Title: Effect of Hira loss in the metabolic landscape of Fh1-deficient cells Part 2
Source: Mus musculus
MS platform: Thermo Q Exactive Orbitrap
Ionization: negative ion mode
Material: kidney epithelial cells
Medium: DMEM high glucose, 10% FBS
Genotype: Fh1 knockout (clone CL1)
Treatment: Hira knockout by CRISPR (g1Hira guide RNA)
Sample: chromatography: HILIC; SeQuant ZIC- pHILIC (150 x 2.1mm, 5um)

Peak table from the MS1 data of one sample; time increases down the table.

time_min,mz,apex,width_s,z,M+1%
14.28,91.040,3.0e5,177,-,-
14.28,169.066,9.2e4,296,-,-
14.34,147.030,2.7e5,19,-,-
14.34,248.023,2.1e5,13,-,-
14.36,85.030,4.5e5,13,-,-
14.38,698.988,3.6e5,11,1,22
14.38,118.051,2.8e5,32,-,-
14.38,289.010,2.0e5,10,-,-
14.38,796.965,1.6e5,11,-,-
14.40,601.010,5.6e5,9,1,15
14.40,720.970,1.3e5,9,-,-
14.40,622.992,1.2e5,11,-,-
14.43,365.066,1.5e5,8,-,-
14.45,134.895,4.1e5,5,-,-
14.45,339.992,1.4e5,55,-,-
14.47,73.030,6.4e5,38,-,-
14.47,87.009,4.8e5,11,-,-
14.47,376.100,1.2e5,9,-,-
14.49,98.025,7.5e5,20,-,-
14.49,360.971,1.4e5,79,-,-
14.49,458.949,1.3e5,25,-,-
14.51,138.020,7.9e5,33,-,-
14.51,85.030,4.1e5,14,-,-
14.55,438.083,5.4e5,10,1,18
14.57,96.960,7.3e5,9,-,-
14.64,369.000,9.5e4,42,-,-
14.66,117.019,7.9e5,14,-,-
14.68,475.049,4.3e5,9,1,13
14.68,101.024,3.5e5,5,-,-
14.68,671.004,1.9e5,11,-,-
14.68,619.961,9.7e4,27,-,-
14.70,87.009,4.4e5,10,-,-
14.70,226.532,3.6e5,10,2,30
14.70,573.027,2.9e5,11,1,15
14.72,543.951,2.3e5,37,-,-
14.72,595.009,1.1e5,10,-,-
14.74,115.040,4.6e5,19,-,-
14.74,522.987,1.8e5,32,-,-
14.76,134.895,5.5e5,5,-,-
14.76,216.854,3.6e5,5,-,-
14.76,117.929,2.9e5,9,-,-
14.76,105.936,2.2e5,5,-,-
14.76,136.892,1.4e5,9,-,-
14.76,143.916,1.4e5,56,-,-
14.76,114.934,1.3e5,20,-,-
14.76,180.842,1.0e5,15,-,-
14.79,641.943,1.0e5,29,-,-
14.79,272.884,9.1e4,11,-,-
14.83,274.873,2.3e5,46,-,-
14.87,73.030,6.1e5,33,-,-
14.87,106.041,9.9e4,11,-,-
14.89,121.030,1.1e6,33,-,-
14.89,138.020,7.9e5,32,-,-
14.89,117.019,7.6e5,48,-,-
14.89,96.960,4.6e5,5,-,-
14.89,101.024,3.9e5,29,-,-
14.91,87.009,4.7e5,15,-,-
14.91,85.030,4.2e5,17,-,-
14.91,142.051,1.1e5,321,-,-
14.93,220.900,1.2e5,27,-,-
15.00,112.937,1.5e5,33,-,-
15.02,85.030,4.2e5,9,-,-
15.02,238.911,1.3e5,45,-,-
15.02,260.892,1.1e5,25,-,-
15.02,224.916,1.1e5,24,-,-
15.04,234.992,9.8e5,9,1,8
15.04,102.986,2.9e5,9,-,-
15.04,174.947,2.1e5,83,-,-
15.08,209.009,1.0e5,10,-,-
15.10,115.040,4.1e5,10,-,-
15.13,87.009,4.5e5,15,-,-
15.21,78.959,2.5e5,8,-,-
15.23,216.928,6.1e5,119,-,-
15.23,313.186,1.9e5,13,-,-
15.25,237.125,1.2e6,163,1,12
15.25,265.057,7.6e5,14,1,8
15.25,170.997,6.4e5,201,-,-
15.25,169.098,6.0e5,15,1,10
15.25,285.135,3.4e5,175,-,-
15.25,385.016,2.9e5,14,-,-
15.25,243.075,2.6e5,13,-,-
15.25,96.960,2.5e5,29,-,-
15.25,195.906,1.6e5,48,-,-
15.25,287.039,1.6e5,15,-,-
15.25,185.091,1.5e5,11,-,-
15.25,241.145,1.5e5,173,-,-
15.25,115.921,1.4e5,11,-,-
15.25,238.109,1.3e5,271,-,-
15.25,198.918,1.3e5,119,-,-
15.25,195.051,1.2e5,19,-,-
15.25,433.145,1.0e5,10,-,-
15.25,319.064,1.0e5,8,-,-
15.27,239.140,4.2e5,229,-,-
15.27,293.176,3.2e5,164,1,24
15.29,336.888,2.3e5,52,-,-
15.29,164.035,1.7e5,166,-,-
15.34,428.017,9.3e4,51,-,-
15.36,140.072,1.7e5,167,-,-
15.38,121.030,1.1e6,67,-,-
15.38,87.009,4.6e5,39,-,-
